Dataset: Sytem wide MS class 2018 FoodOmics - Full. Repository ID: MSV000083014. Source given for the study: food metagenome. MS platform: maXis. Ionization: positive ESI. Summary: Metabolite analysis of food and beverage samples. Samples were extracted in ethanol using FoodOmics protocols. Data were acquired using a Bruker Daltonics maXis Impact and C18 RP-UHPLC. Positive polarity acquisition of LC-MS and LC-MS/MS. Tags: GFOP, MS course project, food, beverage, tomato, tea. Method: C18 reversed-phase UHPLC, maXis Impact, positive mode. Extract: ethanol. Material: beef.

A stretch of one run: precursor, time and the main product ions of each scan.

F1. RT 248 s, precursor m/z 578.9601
above 50% of base peak: 187.1421,129.1007
15-50%: 428.2460,240.1297,143.1134,86.0962
4-15%: 245.0766,215.1358,187.1052,120.0788

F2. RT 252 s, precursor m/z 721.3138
above 50% of base peak: 443.1537,425.1441
15-50%: 721.3121,556.2357,538.2253,444.1543,426.1477,342.1085,213.0657,185.0721

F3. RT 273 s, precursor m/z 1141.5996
above 50% of base peak: 1141.6017,685.3388,457.2663
15-50%: 572.2933,570.3116,458.2693,441.2716,358.1610,328.1875,326.1721

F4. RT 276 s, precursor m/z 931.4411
above 50% of base peak: 931.4395,590.2100,443.1409,342.2381
15-50%: 591.2125,562.2131,343.2422,328.1136,211.1435,183.1482

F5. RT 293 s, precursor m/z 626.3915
above 50% of base peak: 623.0308
15-50%: 624.0350
4-15%: 541.0068
below 4%: 622.0316,542.0074,478.9953,476.9960,394.9742

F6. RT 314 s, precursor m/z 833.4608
above 50% of base peak: 442.2141,343.1431
15-50%: 668.3797,556.3029,555.2945,443.2155,414.2157,344.1439,201.1056
4-15%: 186.1250

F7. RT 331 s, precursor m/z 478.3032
above 50% of base peak: 450.3080,337.2239
15-50%: 451.3115,365.2159,338.2308,252.1339,208.1446,154.1598
4-15%: 339.2423,269.1588

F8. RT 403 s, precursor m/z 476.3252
above 50% of base peak: 196.0818
15-50%: 195.0742,169.0709
4-15%: 197.0857,121.0985
below 4%: 245.2285,175.1472,111.0650

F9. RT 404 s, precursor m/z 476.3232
above 50% of base peak: 196.0824
15-50%: 195.0741,169.0724
4-15%: 245.2265,197.0829
below 4%: 476.3227,149.1293,133.1004

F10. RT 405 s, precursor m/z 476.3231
above 50% of base peak: 196.0816
15-50%: 337.2753,195.0746,169.0712
4-15%: 474.2861,345.2318,197.0861,149.1308,123.1168
below 4%: 97.0991

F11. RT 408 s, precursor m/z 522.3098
above 50% of base peak: 184.0728
15-50%: 520.3397,327.2344,104.1064
4-15%: 337.2730,328.2391,279.2315,217.0562,185.0751,124.9983

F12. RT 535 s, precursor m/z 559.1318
above 50% of base peak: 559.1311
4-15%: 559.4092

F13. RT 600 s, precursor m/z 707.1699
above 50% of base peak: 707.1694
4-15%: 200.9513

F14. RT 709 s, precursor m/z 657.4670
above 50% of base peak: 590.4838,589.4805
15-50%: 226.9519
4-15%: 591.4894,589.3639,368.9552,218.9226,158.9633,90.9757

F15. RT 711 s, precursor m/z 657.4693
above 50% of base peak: 590.4849,589.4801
4-15%: 591.4825,226.9510,216.9246,90.9755

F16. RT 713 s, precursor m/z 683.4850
above 50% of base peak: 615.4969
15-50%: 616.4964
4-15%: 617.5054,226.9489,216.9228,158.9651

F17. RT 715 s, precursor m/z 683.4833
above 50% of base peak: 615.4967
15-50%: 616.4995
4-15%: 617.4923,226.9521,90.9765

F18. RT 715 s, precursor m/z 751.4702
above 50% of base peak: 615.4945
15-50%: 616.4988
4-15%: 617.5068,616.5906,615.5826,226.9517,216.9242,90.9755

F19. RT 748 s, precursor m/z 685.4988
above 50% of base peak: 617.5110
15-50%: 618.5125
4-15%: 619.5146,226.9517

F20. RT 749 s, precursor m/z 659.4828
above 50% of base peak: 591.4941
15-50%: 592.5035
4-15%: 593.5045,226.9512,216.9234,90.9741

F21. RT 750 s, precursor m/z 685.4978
above 50% of base peak: 617.5120
15-50%: 618.5159
4-15%: 619.5154,90.9755

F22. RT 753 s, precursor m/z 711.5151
above 50% of base peak: 644.5294,643.5264
4-15%: 645.5353
below 4%: 200.9520,90.9776

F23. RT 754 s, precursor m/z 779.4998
above 50% of base peak: 644.5300,643.5259
4-15%: 645.5326,200.9509,90.9738
below 4%: 226.9482

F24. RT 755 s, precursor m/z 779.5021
above 50% of base peak: 644.5333,643.5273
4-15%: 645.5327,226.9500,200.9485,158.9657

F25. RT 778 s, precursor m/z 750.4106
above 50% of base peak: 711.3791,710.3830,709.3807
15-50%: 712.3837,226.9522
4-15%: 317.8777,243.9403,134.9999,90.9779

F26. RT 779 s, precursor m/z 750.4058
above 50% of base peak: 709.3793
15-50%: 712.3895,711.3798,710.3846,226.9507
4-15%: 200.9488,158.9620

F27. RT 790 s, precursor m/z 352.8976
above 50% of base peak: 230.1400,148.0866
15-50%: 231.1409,124.0862
4-15%: 270.0598,254.1396,172.0884
below 4%: 229.0146,213.1139,189.1144

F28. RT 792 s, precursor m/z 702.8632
above 50% of base peak: 226.9508
15-50%: 362.9247,158.9634
4-15%: 294.9413,227.9537
below 4%: 430.9183,90.9768
